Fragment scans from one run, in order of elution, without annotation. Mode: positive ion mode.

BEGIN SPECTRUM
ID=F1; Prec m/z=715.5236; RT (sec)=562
  117.090(5.26)
  175.133(7.70)
  184.073(93.55)
  233.173(10.62)
  313.270(6.08)
  573.488(10.43)
  575.497(6.94)
  576.497(7.42)
  577.518(100.00)
  578.521(22.20)
END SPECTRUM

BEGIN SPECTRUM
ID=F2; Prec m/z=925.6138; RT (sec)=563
  162.076(16.66)
  356.063(8.61)
  589.513(13.11)
  590.527(12.27)
  591.529(24.90)
  592.534(15.82)
  677.970(6.84)
  922.006(100.00)
  923.007(31.37)
  923.599(7.03)
END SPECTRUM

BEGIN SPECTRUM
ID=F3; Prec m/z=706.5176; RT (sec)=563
  117.091(19.01)
  137.109(10.96)
  175.133(14.84)
  184.074(100.00)
  185.077(10.82)
  186.077(28.86)
  233.173(25.81)
  277.150(11.37)
  561.491(18.44)
  563.497(27.05)
END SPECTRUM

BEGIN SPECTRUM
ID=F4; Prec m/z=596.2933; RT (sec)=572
  183.061(2.69)
  310.309(7.01)
  311.315(2.50)
  396.382(5.00)
  397.385(2.92)
  440.516(2.92)
  441.216(4.51)
  497.285(3.87)
  593.343(3.52)
  596.294(100.00)
END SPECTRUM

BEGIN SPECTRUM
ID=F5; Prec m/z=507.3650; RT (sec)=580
  125.136(10.96)
  132.103(14.25)
  195.100(19.87)
  251.119(15.65)
  252.265(15.19)
  299.185(11.43)
  313.270(13.61)
  386.344(12.99)
  405.322(11.58)
  507.366(100.00)
END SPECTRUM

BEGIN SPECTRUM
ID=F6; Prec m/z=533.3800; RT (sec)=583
  220.130(20.00)
  223.137(17.77)
  235.149(16.66)
  282.271(32.50)
  396.980(17.22)
  409.401(18.88)
  468.180(17.50)
  473.399(24.17)
  531.380(22.78)
  533.381(100.00)
END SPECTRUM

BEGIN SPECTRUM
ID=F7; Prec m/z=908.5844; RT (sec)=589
  144.069(9.87)
  162.076(92.38)
  163.084(11.06)
  242.282(9.63)
  283.019(15.58)
  311.256(16.76)
  339.291(12.72)
  575.503(100.00)
  576.507(71.34)
  577.521(16.53)
END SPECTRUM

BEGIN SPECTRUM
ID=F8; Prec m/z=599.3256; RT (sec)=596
  111.115(8.57)
  123.115(8.45)
  213.008(8.45)
  219.175(9.81)
  239.242(8.82)
  260.163(20.25)
  321.132(10.06)
  340.351(9.81)
  403.307(8.82)
  599.324(100.00)
END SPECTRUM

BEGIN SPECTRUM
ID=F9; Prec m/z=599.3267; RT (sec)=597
  146.089(10.61)
  196.979(11.87)
  260.164(19.42)
  261.172(18.16)
  302.166(12.41)
  340.347(12.05)
  376.167(10.43)
  556.382(10.43)
  596.580(13.67)
  599.330(100.00)
END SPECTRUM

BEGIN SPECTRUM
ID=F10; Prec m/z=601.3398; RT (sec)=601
  117.057(13.79)
  189.111(14.26)
  260.165(13.10)
  298.178(13.79)
  363.297(14.94)
  369.354(13.33)
  557.475(19.78)
  598.558(16.32)
  599.322(16.09)
  601.342(100.00)
END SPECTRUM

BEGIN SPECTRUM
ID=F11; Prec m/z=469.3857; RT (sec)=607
  81.953(10.55)
  109.100(12.05)
  121.070(11.49)
  161.871(12.62)
  184.884(11.68)
  185.208(11.11)
  228.241(11.11)
  269.059(11.30)
  383.313(16.58)
  469.386(100.00)
END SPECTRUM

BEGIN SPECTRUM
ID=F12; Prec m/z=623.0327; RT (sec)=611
  393.974(15.92)
  413.978(15.62)
  415.972(13.03)
  455.983(18.01)
  475.994(24.48)
  477.988(46.57)
  540.005(61.19)
  558.018(40.19)
  621.411(13.73)
  623.031(100.00)
END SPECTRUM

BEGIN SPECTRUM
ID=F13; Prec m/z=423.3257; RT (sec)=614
  128.105(5.28)
  133.089(5.73)
  351.289(6.71)
  376.282(6.08)
  393.277(5.81)
  407.291(13.95)
  407.353(6.44)
  408.306(7.60)
  409.293(5.63)
  423.323(100.00)
END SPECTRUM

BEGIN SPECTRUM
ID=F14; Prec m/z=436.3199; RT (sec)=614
  177.997(14.65)
  219.115(9.83)
  239.156(12.92)
  289.127(15.80)
  359.877(12.92)
  380.258(13.10)
  405.086(11.94)
  419.254(14.83)
  434.383(10.60)
  436.318(100.00)
END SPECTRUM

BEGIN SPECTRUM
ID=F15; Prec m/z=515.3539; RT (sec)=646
  173.085(14.42)
  177.110(14.42)
  253.028(14.42)
  283.262(13.27)
  318.788(14.18)
  335.092(14.42)
  369.348(13.50)
  512.514(24.49)
  513.510(18.31)
  515.355(100.00)
END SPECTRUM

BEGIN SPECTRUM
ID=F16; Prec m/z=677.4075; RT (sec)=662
  115.078(14.32)
  166.114(13.40)
  277.213(12.73)
  337.234(12.73)
  458.315(12.50)
  477.930(12.27)
  511.255(34.33)
  607.391(16.59)
  675.498(20.00)
  677.402(100.00)
END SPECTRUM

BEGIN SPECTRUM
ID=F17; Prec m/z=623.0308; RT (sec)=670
  262.255(41.20)
  289.947(28.57)
  393.971(25.73)
  413.976(25.73)
  415.968(21.91)
  475.994(27.38)
  477.991(34.77)
  540.005(77.43)
  558.014(39.53)
  623.029(100.00)
END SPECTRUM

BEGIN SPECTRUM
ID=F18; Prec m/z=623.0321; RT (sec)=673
  126.001(19.81)
  289.950(20.05)
  331.955(27.30)
  415.977(56.03)
  477.988(45.65)
  540.004(100.00)
  541.009(22.70)
  558.022(42.51)
  620.367(33.09)
  623.031(63.04)
END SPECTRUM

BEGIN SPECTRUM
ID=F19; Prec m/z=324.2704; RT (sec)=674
  99.015(7.63)
  112.024(9.45)
  123.078(9.29)
  149.096(11.77)
  224.024(8.46)
  235.143(10.45)
  237.937(9.12)
  238.815(10.61)
  250.103(9.29)
  324.272(100.00)
END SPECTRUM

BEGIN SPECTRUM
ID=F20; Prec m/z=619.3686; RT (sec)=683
  262.251(46.02)
  349.964(29.27)
  395.966(24.43)
  475.996(23.58)
  477.986(37.21)
  540.000(90.92)
  559.014(23.86)
  573.356(26.71)
  602.588(23.01)
  619.364(100.00)
END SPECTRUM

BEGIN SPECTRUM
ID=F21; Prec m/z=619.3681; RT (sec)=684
  262.250(66.55)
  264.267(39.40)
  413.988(31.64)
  455.985(31.05)
  540.006(70.46)
  542.012(27.47)
  573.362(26.86)
  616.498(20.90)
  617.591(20.59)
  619.365(100.00)
END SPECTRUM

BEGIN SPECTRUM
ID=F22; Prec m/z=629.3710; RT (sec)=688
  95.087(11.72)
  137.095(11.22)
  232.132(11.22)
  249.220(9.88)
  317.205(24.29)
  319.220(12.06)
  434.383(10.89)
  552.156(10.72)
  603.399(11.05)
  629.375(100.00)
END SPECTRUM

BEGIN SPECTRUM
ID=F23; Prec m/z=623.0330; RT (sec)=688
  262.255(28.17)
  393.964(30.68)
  477.985(44.98)
  495.267(52.72)
  540.006(27.96)
  551.327(52.04)
  552.323(39.53)
  558.020(29.77)
  607.387(50.00)
  623.031(100.00)
END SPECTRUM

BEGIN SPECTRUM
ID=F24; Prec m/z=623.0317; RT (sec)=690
  262.248(49.49)
  413.974(44.51)
  475.987(71.91)
  477.987(35.96)
  495.266(93.97)
  540.003(80.81)
  558.008(48.06)
  620.371(51.99)
  621.366(45.21)
  623.037(100.00)
END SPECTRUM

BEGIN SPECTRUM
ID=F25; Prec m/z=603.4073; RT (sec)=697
  87.045(28.91)
  127.148(24.22)
  183.207(23.44)
  439.415(28.12)
  487.066(24.22)
  524.464(25.78)
  559.441(25.00)
  601.482(39.45)
  601.518(23.05)
  603.406(100.00)
END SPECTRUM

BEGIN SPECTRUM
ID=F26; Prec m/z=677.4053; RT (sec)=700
  193.092(10.11)
  199.139(10.11)
  261.176(9.34)
  272.107(10.26)
  283.169(10.11)
  310.320(12.10)
  674.580(10.57)
  675.302(9.95)
  675.523(14.39)
  677.408(100.00)
END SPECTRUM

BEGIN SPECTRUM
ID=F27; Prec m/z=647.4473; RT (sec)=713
  93.072(17.49)
  262.254(22.90)
  264.264(22.90)
  463.167(17.74)
  535.336(23.40)
  536.350(24.63)
  576.494(31.03)
  577.500(27.34)
  608.421(100.00)
  609.420(34.99)
END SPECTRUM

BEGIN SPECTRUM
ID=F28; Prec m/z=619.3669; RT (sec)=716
  166.091(17.65)
  331.958(23.54)
  347.073(16.75)
  353.946(19.46)
  455.994(24.44)
  476.007(23.07)
  477.988(26.71)
  540.004(45.02)
  558.014(33.03)
  619.366(100.00)
END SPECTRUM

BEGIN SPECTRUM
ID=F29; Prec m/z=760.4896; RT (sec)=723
  101.075(14.39)
  164.020(13.04)
  184.073(91.85)
  184.113(14.01)
  186.000(12.26)
  325.213(12.26)
  478.231(16.74)
  698.486(11.29)
  699.484(11.09)
  760.485(100.00)
END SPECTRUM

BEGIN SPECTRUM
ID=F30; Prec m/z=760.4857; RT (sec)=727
  89.978(10.86)
  124.932(10.86)
  184.074(100.00)
  185.078(19.09)
  200.122(12.61)
  208.145(11.91)
  456.263(10.86)
  562.358(12.26)
  756.481(11.04)
  760.488(80.91)
END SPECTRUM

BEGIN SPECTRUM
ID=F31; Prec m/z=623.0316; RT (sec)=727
  245.936(22.18)
  246.925(21.20)
  393.972(28.92)
  477.987(21.69)
  540.003(100.00)
  542.026(25.19)
  558.013(33.16)
  619.372(26.68)
  620.371(25.19)
  623.029(96.52)
END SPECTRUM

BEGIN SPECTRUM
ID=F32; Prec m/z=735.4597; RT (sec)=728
  120.967(25.22)
  146.003(22.27)
  164.009(100.00)
  184.071(33.23)
  575.504(30.25)
  576.502(18.43)
  597.487(45.21)
  598.490(27.49)
  615.488(23.47)
  695.466(19.65)
END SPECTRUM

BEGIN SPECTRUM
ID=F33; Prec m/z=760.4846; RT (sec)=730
  184.072(100.00)
  184.104(13.17)
  185.080(12.40)
  185.989(14.88)
  195.009(14.12)
  413.205(15.27)
  505.258(13.35)
  757.013(12.98)
  757.577(12.60)
  760.488(88.38)
END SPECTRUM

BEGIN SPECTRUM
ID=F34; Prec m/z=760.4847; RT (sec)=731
  104.107(14.50)
  108.091(15.15)
  154.081(16.66)
  184.073(100.00)
  216.922(14.72)
  398.003(17.75)
  442.235(13.85)
  478.231(15.80)
  496.742(14.28)
  760.486(90.67)
END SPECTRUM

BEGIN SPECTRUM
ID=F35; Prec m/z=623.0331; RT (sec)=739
  332.944(52.21)
  393.188(46.39)
  393.977(65.97)
  511.237(55.82)
  540.014(46.39)
  558.019(58.71)
  619.602(57.27)
  620.377(68.14)
  621.396(50.72)
  623.037(100.00)
END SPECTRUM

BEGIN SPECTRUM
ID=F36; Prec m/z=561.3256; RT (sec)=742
  123.060(13.51)
  215.852(14.05)
  282.279(18.65)
  318.174(15.67)
  335.156(19.73)
  493.252(15.14)
  519.250(14.32)
  559.376(54.05)
  559.514(15.14)
  561.325(100.00)
END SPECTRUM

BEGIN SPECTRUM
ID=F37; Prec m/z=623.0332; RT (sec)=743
  264.267(53.14)
  457.985(30.92)
  475.996(41.55)
  477.989(64.70)
  540.010(100.00)
  541.896(33.81)
  558.011(87.89)
  620.374(50.72)
  621.379(33.81)
  623.026(91.30)
END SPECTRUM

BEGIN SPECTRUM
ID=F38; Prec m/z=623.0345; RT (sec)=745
  184.970(24.90)
  250.244(25.67)
  311.947(23.75)
  413.987(31.80)
  455.980(45.21)
  477.990(36.39)
  540.007(78.19)
  558.014(31.04)
  620.491(26.82)
  623.034(100.00)
END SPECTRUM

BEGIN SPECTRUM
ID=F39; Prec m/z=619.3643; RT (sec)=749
  123.994(34.06)
  244.205(33.52)
  313.131(37.84)
  477.992(74.61)
  540.014(70.26)
  558.013(48.12)
  560.496(59.47)
  616.574(54.59)
  617.381(52.98)
  619.363(100.00)
END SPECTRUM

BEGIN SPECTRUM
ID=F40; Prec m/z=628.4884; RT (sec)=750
  127.150(10.80)
  158.964(12.48)
  234.238(10.61)
  310.313(8.56)
  440.236(11.18)
  558.818(10.80)
  560.497(100.00)
  560.605(8.94)
  561.419(9.87)
  561.503(53.08)
END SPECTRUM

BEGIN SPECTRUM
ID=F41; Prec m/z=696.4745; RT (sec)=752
  117.092(17.98)
  283.280(16.75)
  292.936(13.05)
  506.264(17.24)
  560.498(100.00)
  560.603(13.31)
  561.503(63.53)
  562.513(14.78)
  599.498(18.47)
  671.053(13.05)
END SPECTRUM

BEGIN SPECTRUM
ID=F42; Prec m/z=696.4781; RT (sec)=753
  87.044(17.11)
  90.978(12.50)
  255.155(13.27)
  311.292(22.69)
  551.435(13.27)
  560.500(100.00)
  561.508(65.19)
  600.498(12.89)
  693.455(14.43)
  694.649(15.97)
END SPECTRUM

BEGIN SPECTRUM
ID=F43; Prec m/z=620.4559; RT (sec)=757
  213.164(19.21)
  373.970(20.06)
  393.964(22.29)
  455.987(26.18)
  477.988(22.01)
  540.006(79.64)
  558.005(28.41)
  560.498(100.00)
  561.503(35.38)
  618.594(54.60)
END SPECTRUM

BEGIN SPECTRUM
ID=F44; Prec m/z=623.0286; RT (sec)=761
  101.990(22.70)
  311.940(22.39)
  394.951(24.60)
  455.981(39.11)
  475.991(32.47)
  477.991(48.89)
  540.006(34.38)
  558.026(34.38)
  560.496(30.28)
  623.029(100.00)
END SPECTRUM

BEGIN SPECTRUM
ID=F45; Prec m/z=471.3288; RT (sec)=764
  89.060(10.48)
  183.061(12.30)
  190.129(12.07)
  285.815(8.65)
  332.176(9.56)
  336.807(9.34)
  425.321(11.16)
  469.321(11.85)
  469.395(10.48)
  471.333(100.00)
END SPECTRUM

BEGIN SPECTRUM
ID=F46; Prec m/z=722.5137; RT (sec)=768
  184.073(19.48)
  203.133(12.32)
  551.327(12.09)
  552.336(17.25)
  577.509(11.54)
  579.515(11.31)
  607.394(21.84)
  685.435(100.00)
  686.443(18.70)
  719.527(12.09)
END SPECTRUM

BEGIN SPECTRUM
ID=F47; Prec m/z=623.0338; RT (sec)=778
  200.128(29.18)
  264.274(36.91)
  265.271(38.62)
  415.975(37.78)
  475.994(59.23)
  477.991(48.07)
  540.009(68.70)
  558.015(44.64)
  621.023(38.19)
  623.029(100.00)
END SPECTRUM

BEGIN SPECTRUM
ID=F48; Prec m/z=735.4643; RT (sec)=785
  145.999(19.52)
  164.009(100.00)
  184.070(28.66)
  575.504(28.93)
  576.510(23.73)
  597.484(39.04)
  598.482(23.73)
  617.510(34.55)
  695.462(20.23)
  735.456(60.25)
END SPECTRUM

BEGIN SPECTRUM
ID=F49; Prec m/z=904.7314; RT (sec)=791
  124.086(18.37)
  242.285(100.00)
  247.167(35.47)
  283.020(22.92)
  356.072(14.44)
  575.498(27.78)
  576.501(11.93)
  607.396(13.50)
  664.454(12.08)
  760.483(23.07)
END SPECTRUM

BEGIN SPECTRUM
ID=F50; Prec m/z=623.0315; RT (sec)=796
  226.069(16.66)
  311.970(17.77)
  351.956(16.00)
  393.969(28.89)
  413.981(22.65)
  455.983(41.98)
  477.991(21.11)
  540.006(100.00)
  558.019(32.88)
  623.031(98.40)
END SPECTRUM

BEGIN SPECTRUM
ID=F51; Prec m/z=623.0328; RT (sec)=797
  393.971(14.42)
  413.981(17.18)
  415.973(29.67)
  455.978(28.36)
  475.999(27.22)
  477.986(53.33)
  540.007(85.24)
  541.014(15.40)
  558.019(43.60)
  623.031(100.00)
END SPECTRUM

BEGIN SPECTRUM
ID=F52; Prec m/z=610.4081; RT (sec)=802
  98.982(79.35)
  120.068(73.93)
  137.139(68.46)
  204.089(72.80)
  211.002(66.31)
  248.868(67.38)
  252.940(69.58)
  378.108(72.80)
  425.402(100.00)
  551.489(73.93)
END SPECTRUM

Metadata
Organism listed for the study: Homo sapiens
Mass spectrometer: maXis
Preparation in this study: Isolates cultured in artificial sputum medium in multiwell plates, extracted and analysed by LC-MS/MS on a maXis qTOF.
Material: culture
Medium: artificial sputum medium
Study: CF Strains ASM Media
Tags: Cystic Fibrosis, isolates, pathogen
